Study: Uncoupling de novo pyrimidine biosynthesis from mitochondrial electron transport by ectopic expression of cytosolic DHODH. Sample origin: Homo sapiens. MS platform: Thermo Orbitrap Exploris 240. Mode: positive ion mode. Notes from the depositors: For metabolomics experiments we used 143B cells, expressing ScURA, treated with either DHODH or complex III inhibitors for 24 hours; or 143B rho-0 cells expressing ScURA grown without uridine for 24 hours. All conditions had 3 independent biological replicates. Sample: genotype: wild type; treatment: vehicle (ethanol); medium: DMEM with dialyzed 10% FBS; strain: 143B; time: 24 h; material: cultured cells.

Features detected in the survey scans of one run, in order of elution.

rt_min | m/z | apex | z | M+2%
1.32 | 281.102 | 7.0e5 | 1 | -
1.32 | 267.172 | 6.0e5 | 1 | -
1.32 | 149.023 | 5.2e5 | - | -
1.32 | 232.137 | 3.3e5 | - | -
1.32 | 283.190 | 2.8e5 | - | -
1.32 | 470.311 | 2.8e5 | - | -
1.32 | 359.164 | 2.6e5 | - | -
1.32 | 265.180 | 2.5e5 | - | -
1.32 | 323.185 | 2.4e5 | - | -
1.32 | 310.201 | 2.3e5 | - | -
1.32 | 572.335 | 2.0e5 | - | -
1.32 | 228.232 | 1.9e5 | - | -
1.32 | 556.385 | 1.6e5 | - | -
1.32 | 336.311 | 1.6e5 | - | -
1.32 | 415.212 | 1.5e5 | - | -
1.32 | 489.282 | 1.4e5 | - | -
1.32 | 244.137 | 1.3e5 | - | -
1.32 | 298.147 | 1.3e5 | - | -
1.32 | 311.222 | 1.2e5 | - | -
1.32 | 257.190 | 1.2e5 | - | -
1.32 | 272.222 | 1.2e5 | - | -
1.32 | 282.279 | 1.1e5 | - | -
1.32 | 400.306 | 1.1e5 | - | -
1.32 | 281.248 | 1.0e5 | - | -
1.32 | 286.137 | 9.5e4 | - | -
1.34 | 267.195 | 6.3e5 | 1 | -
1.34 | 269.211 | 3.6e5 | - | -
1.34 | 442.280 | 3.4e5 | - | -
1.34 | 316.212 | 3.3e5 | - | -
1.34 | 121.065 | 3.0e5 | - | -
1.34 | 253.144 | 2.7e5 | - | -
1.34 | 295.227 | 2.3e5 | - | -
1.34 | 209.190 | 2.2e5 | - | -
1.34 | 404.189 | 2.2e5 | - | -
1.34 | 241.216 | 2.0e5 | - | -
1.34 | 456.296 | 1.8e5 | - | -
1.34 | 344.207 | 1.8e5 | - | -
1.34 | 294.178 | 1.6e5 | - | -
1.34 | 524.299 | 1.5e5 | - | -
1.34 | 239.201 | 1.5e5 | - | -
1.34 | 326.196 | 1.5e5 | - | -
1.34 | 257.175 | 1.4e5 | - | -
1.34 | 255.123 | 1.3e5 | - | -
1.34 | 105.071 | 1.3e5 | - | -
1.34 | 159.065 | 1.3e5 | - | -
1.34 | 292.191 | 1.0e5 | - | -
1.35 | 522.356 | 9.0e5 | 1 | -
1.35 | 255.159 | 7.4e5 | - | -
1.35 | 432.238 | 6.3e5 | 1 | -
1.35 | 298.201 | 3.8e5 | - | -
1.35 | 445.233 | 3.5e5 | - | -
1.35 | 386.254 | 3.3e5 | - | -
1.35 | 213.148 | 3.3e5 | - | -
1.35 | 253.180 | 3.1e5 | - | -
1.35 | 315.174 | 2.5e5 | - | -
1.35 | 213.185 | 2.2e5 | - | -
1.35 | 276.144 | 2.0e5 | - | -
1.35 | 269.175 | 1.9e5 | - | -
1.35 | 342.264 | 1.7e5 | - | -
1.35 | 83.776 | 1.7e5 | - | -
1.35 | 279.196 | 1.6e5 | - | -
1.35 | 101.052 | 1.5e5 | - | -
1.35 | 369.079 | 1.5e5 | - | -
1.35 | 270.243 | 1.5e5 | - | -
1.35 | 223.096 | 1.4e5 | - | -
1.35 | 287.222 | 1.3e5 | - | -
1.35 | 403.175 | 1.3e5 | - | -
1.35 | 568.340 | 1.1e5 | - | -
1.35 | 254.248 | 1.1e5 | - | -
1.35 | 280.175 | 1.0e5 | - | -
1.35 | 288.144 | 8.7e4 | - | -
1.37 | 105.070 | 9.6e5 | - | -
1.37 | 298.274 | 5.9e5 | - | -
1.37 | 428.264 | 5.9e5 | 1 | -
1.37 | 101.060 | 5.1e5 | - | -
1.37 | 278.248 | 4.8e5 | 1 | -
1.37 | 272.186 | 4.7e5 | - | -
1.37 | 197.117 | 4.6e5 | - | -
1.37 | 434.254 | 4.3e5 | 1 | -
1.37 | 241.180 | 3.9e5 | - | -
1.37 | 476.307 | 3.9e5 | - | -
1.37 | 490.244 | 3.4e5 | - | -
1.37 | 475.303 | 3.3e5 | - | -
1.37 | 218.121 | 3.2e5 | - | -
1.37 | 237.149 | 3.0e5 | - | -
1.37 | 272.132 | 2.9e5 | - | -
1.37 | 179.107 | 2.8e5 | - | -
1.37 | 256.191 | 2.5e5 | - | -
1.37 | 199.169 | 2.5e5 | - | -
1.37 | 223.169 | 2.4e5 | - | -
1.37 | 177.055 | 2.3e5 | - | -
1.37 | 295.246 | 2.2e5 | - | -
1.37 | 240.196 | 2.2e5 | - | -
1.37 | 253.216 | 2.1e5 | - | -
1.37 | 430.280 | 1.8e5 | - | -
1.37 | 313.257 | 1.8e5 | - | -
1.37 | 243.159 | 1.8e5 | - | -
1.37 | 285.170 | 1.7e5 | - | -
1.37 | 255.232 | 1.7e5 | - | -
1.37 | 193.159 | 1.7e5 | - | -
1.37 | 480.345 | 1.6e5 | - | -
1.37 | 273.185 | 1.6e5 | - | -
1.37 | 96.795 | 1.6e5 | - | -
1.37 | 291.253 | 1.6e5 | - | -
1.37 | 260.132 | 1.6e5 | - | -
1.37 | 231.159 | 1.5e5 | - | -
1.37 | 171.138 | 1.5e5 | - | -
1.37 | 255.195 | 1.5e5 | - | -
1.37 | 233.175 | 1.5e5 | - | -
1.37 | 446.275 | 1.5e5 | - | -
1.37 | 480.309 | 1.5e5 | - | -
1.37 | 271.190 | 1.4e5 | - | -
1.37 | 234.149 | 1.4e5 | - | -
1.37 | 342.228 | 1.4e5 | - | -
1.37 | 334.223 | 1.3e5 | - | -
1.37 | 369.227 | 1.3e5 | - | -
1.37 | 433.220 | 1.3e5 | - | -
1.37 | 413.177 | 1.3e5 | - | -
1.37 | 557.287 | 1.2e5 | - | -
1.37 | 408.324 | 1.2e5 | - | -
1.37 | 423.206 | 1.2e5 | - | -
1.37 | 265.107 | 1.1e5 | - | -
1.37 | 221.096 | 1.0e5 | - | -
1.38 | 280.264 | 1.0e6 | 1 | -
1.38 | 496.340 | 7.4e5 | 1 | -
1.38 | 195.138 | 6.2e5 | 1 | -
1.38 | 307.111 | 5.9e5 | - | -
1.38 | 380.164 | 5.4e5 | - | -
1.38 | 249.185 | 4.2e5 | - | -
1.38 | 239.164 | 4.2e5 | - | -
1.38 | 327.008 | 3.5e5 | - | -
1.38 | 189.069 | 3.3e5 | - | -
1.38 | 235.169 | 3.2e5 | - | -
1.38 | 277.128 | 3.2e5 | - | -
1.38 | 344.243 | 3.2e5 | - | -
1.38 | 505.212 | 3.1e5 | - | -
1.38 | 237.112 | 2.9e5 | - | -
1.38 | 308.222 | 2.8e5 | - | -
1.38 | 258.206 | 2.8e5 | - | -
1.38 | 327.078 | 2.6e5 | - | -
1.38 | 247.227 | 2.6e5 | - | -
1.38 | 161.042 | 2.4e5 | - | -
1.38 | 225.185 | 2.4e5 | - | -
1.38 | 429.249 | 2.2e5 | - | -
1.38 | 254.175 | 2.2e5 | - | -
1.38 | 398.115 | 2.1e5 | - | -
1.38 | 226.925 | 2.1e5 | - | -
1.38 | 221.154 | 1.9e5 | - | -
1.38 | 326.233 | 1.9e5 | - | -
1.38 | 343.133 | 1.9e5 | - | -
1.38 | 360.238 | 1.7e5 | - | -
1.38 | 191.179 | 1.6e5 | - | -
1.38 | 313.159 | 1.5e5 | - | -
1.38 | 343.169 | 1.4e5 | - | -
1.38 | 155.047 | 1.4e5 | - | -
1.38 | 315.123 | 1.4e5 | - | -
1.38 | 275.164 | 1.3e5 | - | -
1.38 | 256.154 | 1.3e5 | - | -
1.38 | 270.206 | 1.3e5 | - | -
1.38 | 302.196 | 1.2e5 | - | -
1.38 | 277.216 | 1.2e5 | - | -
1.38 | 244.227 | 1.1e5 | - | -
1.38 | 314.233 | 9.3e4 | - | -
1.40 | 114.037 | 1.0e6 | - | -
1.40 | 225.149 | 9.3e5 | 1 | -
1.40 | 204.105 | 6.8e5 | - | -
1.40 | 191.164 | 5.1e5 | - | -
1.40 | 314.269 | 4.9e5 | - | -
1.40 | 91.054 | 4.6e5 | - | -
1.40 | 372.238 | 4.3e5 | - | -
1.40 | 131.107 | 3.6e5 | - | -
1.40 | 544.340 | 3.6e5 | 1 | -
1.40 | 316.285 | 3.5e5 | - | -
1.40 | 328.248 | 3.1e5 | 1 | -
1.40 | 494.324 | 2.8e5 | - | -
1.40 | 83.777 | 2.8e5 | - | -
1.40 | 183.138 | 2.7e5 | - | -
1.40 | 246.170 | 2.7e5 | - | -
1.40 | 686.232 | 2.3e5 | - | -
1.40 | 223.133 | 2.2e5 | - | -
1.40 | 205.143 | 1.9e5 | - | -
1.40 | 221.138 | 1.8e5 | - | -
1.40 | 266.233 | 1.8e5 | - | -
1.40 | 713.169 | 1.7e5 | - | -
1.40 | 276.232 | 1.7e5 | - | -
1.40 | 233.190 | 1.7e5 | - | -
1.40 | 433.342 | 1.6e5 | - | -
1.40 | 147.065 | 1.6e5 | - | -
1.40 | 263.091 | 1.5e5 | - | -
1.40 | 91.055 | 1.5e5 | - | -
1.40 | 286.201 | 1.5e5 | - | -
1.40 | 274.165 | 1.5e5 | - | -
1.40 | 274.201 | 1.4e5 | - | -
1.40 | 165.127 | 1.4e5 | - | -
1.40 | 288.181 | 1.4e5 | - | -
1.40 | 217.159 | 1.4e5 | - | -
1.40 | 491.361 | 1.3e5 | - | -
1.40 | 404.184 | 1.3e5 | - | -
1.40 | 466.329 | 1.2e5 | - | -
1.40 | 328.197 | 1.2e5 | - | -
1.40 | 313.237 | 1.2e5 | - | -
1.40 | 327.138 | 1.2e5 | - | -
1.40 | 318.191 | 1.2e5 | - | -
1.40 | 115.112 | 1.0e5 | - | -
1.42 | 228.196 | 9.1e5 | 1 | -
1.42 | 312.253 | 8.9e5 | - | -
1.42 | 224.186 | 6.4e5 | - | -
1.42 | 502.293 | 5.6e5 | 1 | -
1.42 | 330.264 | 4.1e5 | - | -
1.42 | 414.249 | 3.8e5 | - | -
1.42 | 235.154 | 3.6e5 | - | -
1.42 | 73.065 | 3.5e5 | - | -
1.42 | 292.227 | 3.3e5 | - | -
1.42 | 200.165 | 3.2e5 | - | -
1.42 | 251.201 | 2.4e5 | - | -
1.42 | 325.249 | 2.2e5 | - | -
1.42 | 186.185 | 2.1e5 | - | -
1.42 | 288.253 | 2.1e5 | - | -
1.42 | 149.060 | 2.0e5 | - | -
1.42 | 87.044 | 2.0e5 | - | -
1.42 | 300.217 | 1.9e5 | - | -
1.42 | 193.101 | 1.7e5 | - | -
1.42 | 225.112 | 1.7e5 | - | -
1.42 | 185.154 | 1.7e5 | - | -
1.42 | 105.034 | 1.5e5 | - | -
1.42 | 267.159 | 1.4e5 | - | -
1.42 | 175.112 | 1.3e5 | - | -
1.42 | 193.134 | 1.2e5 | - | -
1.42 | 268.191 | 1.2e5 | - | -
1.42 | 229.163 | 9.8e4 | - | -
1.43 | 294.243 | 1.1e6 | - | -
1.43 | 309.127 | 1.1e6 | 1 | -
1.43 | 211.133 | 5.5e5 | - | -
1.43 | 310.238 | 4.5e5 | - | -
1.43 | 198.185 | 3.7e5 | - | -
1.43 | 211.169 | 3.0e5 | - | -
1.43 | 468.309 | 3.0e5 | - | -
1.43 | 193.122 | 2.9e5 | - | -
1.43 | 237.185 | 2.8e5 | - | -
1.43 | 579.285 | 2.8e5 | - | -
1.43 | 107.070 | 2.8e5 | - | -
1.43 | 213.112 | 2.4e5 | - | -
1.43 | 200.201 | 2.3e5 | - | -
1.43 | 191.143 | 2.3e5 | - | -
1.43 | 197.154 | 2.3e5 | - | -
1.43 | 346.259 | 2.0e5 | - | -
1.43 | 260.186 | 2.0e5 | - | -
1.43 | 219.174 | 2.0e5 | - | -
1.43 | 450.322 | 1.8e5 | - | -
1.43 | 251.164 | 1.7e5 | - | -
1.43 | 209.117 | 1.6e5 | - | -
1.43 | 214.180 | 1.6e5 | - | -
1.43 | 219.138 | 1.5e5 | - | -
1.43 | 409.343 | 1.4e5 | - | -
1.43 | 179.143 | 1.4e5 | - | -
1.43 | 329.244 | 1.2e5 | - | -
1.43 | 286.238 | 1.1e5 | - | -
1.43 | 336.181 | 9.3e4 | - | -
1.43 | 235.133 | 9.2e4 | - | -
1.45 | 163.133 | 1.2e6 | - | -
1.45 | 181.122 | 4.1e5 | - | -
1.45 | 185.117 | 4.0e5 | - | -
1.45 | 217.107 | 3.6e5 | - | -
1.45 | 432.281 | 3.4e5 | - | -
1.45 | 434.339 | 3.1e5 | - | -
1.45 | 363.178 | 2.8e5 | - | -
1.45 | 207.138 | 2.7e5 | - | -
1.45 | 332.280 | 2.7e5 | - | -
1.45 | 241.143 | 2.5e5 | - | -
1.45 | 191.128 | 2.3e5 | - | -
1.45 | 242.175 | 1.9e5 | - | -
1.45 | 420.202 | 1.7e5 | - | -
1.45 | 238.180 | 1.5e5 | - | -
1.45 | 111.081 | 1.4e5 | - | -
1.45 | 199.180 | 1.3e5 | - | -
1.45 | 218.154 | 1.2e5 | - | -
1.45 | 191.107 | 1.2e5 | - | -
1.45 | 223.118 | 1.1e5 | - | -
1.45 | 178.159 | 1.1e5 | - | -
1.46 | 245.186 | 8.3e5 | - | -
1.46 | 228.159 | 8.2e5 | - | -
1.46 | 186.149 | 6.8e5 | - | -
1.46 | 227.164 | 6.5e5 | 1 | -
1.46 | 171.102 | 6.3e5 | - | -
1.46 | 228.123 | 4.6e5 | - | -
1.46 | 371.327 | 3.6e5 | - | -
1.46 | 153.091 | 3.6e5 | - | -
1.46 | 212.201 | 3.3e5 | - | -
1.46 | 379.070 | 2.8e5 | - | -
1.46 | 253.155 | 2.6e5 | - | -
1.46 | 251.185 | 2.5e5 | - | -
1.46 | 215.128 | 2.5e5 | - | -
1.46 | 229.144 | 2.3e5 | - | -
1.46 | 123.080 | 2.0e5 | - | -
1.46 | 115.075 | 2.0e5 | - | -
1.46 | 411.358 | 1.9e5 | - | -
1.46 | 107.086 | 1.8e5 | - | -
1.46 | 97.065 | 1.7e5 | - | -
1.46 | 151.112 | 1.7e5 | - | -
1.46 | 238.144 | 1.6e5 | - | -
1.46 | 127.112 | 1.4e5 | - | -
1.46 | 269.138 | 1.4e5 | - | -
1.46 | 444.259 | 1.3e5 | - | -
1.46 | 210.185 | 1.3e5 | - | -
1.46 | 307.238 | 1.1e5 | - | -
1.46 | 204.138 | 1.0e5 | - | -
1.46 | 290.269 | 9.7e4 | - | -
1.48 | 169.122 | 3.5e5 | - | -
1.48 | 272.258 | 2.9e5 | - | -
1.48 | 245.201 | 2.3e5 | - | -
1.48 | 123.117 | 2.3e5 | - | -
1.48 | 352.246 | 2.2e5 | - | -
1.48 | 336.251 | 1.8e5 | - | -
1.48 | 409.162 | 1.6e5 | - | -
1.48 | 290.160 | 1.3e5 | - | -
1.48 | 187.133 | 1.1e5 | - | -
1.48 | 348.275 | 9.3e4 | - | -
1.48 | 332.186 | 9.2e4 | - | -
1.49 | 179.128 | 9.3e5 | - | -
1.49 | 388.254 | 4.9e5 | - | -
1.49 | 230.248 | 4.6e5 | - | -
1.49 | 480.216 | 3.8e5 | - | -
1.49 | 117.091 | 3.6e5 | - | -
1.49 | 257.222 | 3.4e5 | - | -
1.49 | 184.170 | 3.3e5 | - | -
1.49 | 190.090 | 3.1e5 | - | -
1.49 | 109.101 | 2.2e5 | - | -
1.49 | 181.086 | 2.1e5 | - | -
1.49 | 196.154 | 2.1e5 | - | -
1.49 | 362.254 | 1.5e5 | - | -
1.49 | 336.202 | 1.3e5 | - | -
1.49 | 311.233 | 1.1e5 | - | -
1.51 | 344.228 | 1.3e6 | 1 | -
1.51 | 183.102 | 1.1e6 | 1 | -
1.51 | 171.149 | 9.0e5 | - | -
1.51 | 155.107 | 6.9e5 | - | -
1.51 | 402.249 | 5.4e5 | - | -
1.51 | 263.143 | 3.0e5 | - | -
1.51 | 173.117 | 2.9e5 | - | -
1.51 | 532.291 | 2.7e5 | - | -
1.51 | 86.097 | 2.4e5 | - | -
1.51 | 243.207 | 2.2e5 | - | -
1.51 | 196.170 | 2.1e5 | - | -
1.51 | 565.269 | 2.0e5 | - | -
1.51 | 166.159 | 1.8e5 | - | -
1.51 | 177.127 | 1.8e5 | - | -
1.51 | 192.102 | 1.7e5 | - | -
1.51 | 164.107 | 1.7e5 | - | -
1.51 | 327.201 | 1.6e5 | - | -
1.51 | 252.157 | 1.6e5 | - | -
1.51 | 194.154 | 1.3e5 | - | -
1.51 | 383.327 | 1.3e5 | - | -
1.51 | 176.107 | 1.0e5 | - | -
1.52 | 174.149 | 6.5e5 | - | -
1.52 | 335.183 | 3.6e5 | - | -
1.52 | 407.204 | 2.9e5 | - | -
1.52 | 210.170 | 2.6e5 | - | -
1.52 | 240.159 | 2.2e5 | - | -
1.52 | 265.155 | 2.1e5 | - | -
1.52 | 196.118 | 2.1e5 | - | -
1.52 | 179.091 | 1.9e5 | - | -
1.52 | 136.112 | 1.9e5 | - | -
1.52 | 95.086 | 1.6e5 | - | -
1.52 | 137.096 | 1.4e5 | - | -
1.52 | 154.123 | 1.4e5 | - | -
1.52 | 149.096 | 1.4e5 | - | -
1.52 | 240.232 | 1.2e5 | - | -
1.52 | 120.081 | 9.2e4 | - | -
1.54 | 132.102 | 1.1e6 | - | -
1.54 | 283.175 | 1.0e6 | - | -
1.54 | 156.138 | 7.9e5 | - | -
1.54 | 330.228 | 6.6e5 | - | -
1.54 | 182.139 | 3.9e5 | - | -
1.54 | 165.091 | 3.0e5 | - | -
1.54 | 122.096 | 2.8e5 | - | -
1.54 | 246.134 | 2.1e5 | - | -
1.54 | 199.133 | 2.0e5 | - | -
1.54 | 141.091 | 2.0e5 | - | -
1.54 | 234.134 | 1.8e5 | - | -
1.54 | 273.091 | 1.6e5 | - | -
1.54 | 139.112 | 1.6e5 | - | -
1.54 | 72.081 | 1.6e5 | - | -
1.54 | 210.149 | 1.6e5 | - | -
1.54 | 225.196 | 1.4e5 | - | -
1.54 | 166.123 | 1.3e5 | - | -
1.54 | 150.091 | 1.3e5 | - | -
1.56 | 176.074 | 1.1e6 | - | -
1.56 | 256.176 | 1.1e6 | - | -
1.56 | 311.185 | 8.7e5 | - | -
1.56 | 167.107 | 8.7e5 | - | -
1.56 | 244.154 | 8.3e5 | - | -
1.56 | 219.113 | 6.0e5 | - | -
1.56 | 230.139 | 5.8e5 | - | -
1.56 | 306.181 | 5.4e5 | - | -
1.56 | 275.143 | 5.2e5 | - | -
1.56 | 381.188 | 4.7e5 | - | -
1.56 | 240.123 | 4.2e5 | - | -
1.56 | 200.128 | 3.4e5 | - | -
1.56 | 414.333 | 3.4e5 | - | -
1.56 | 325.122 | 3.4e5 | - | -
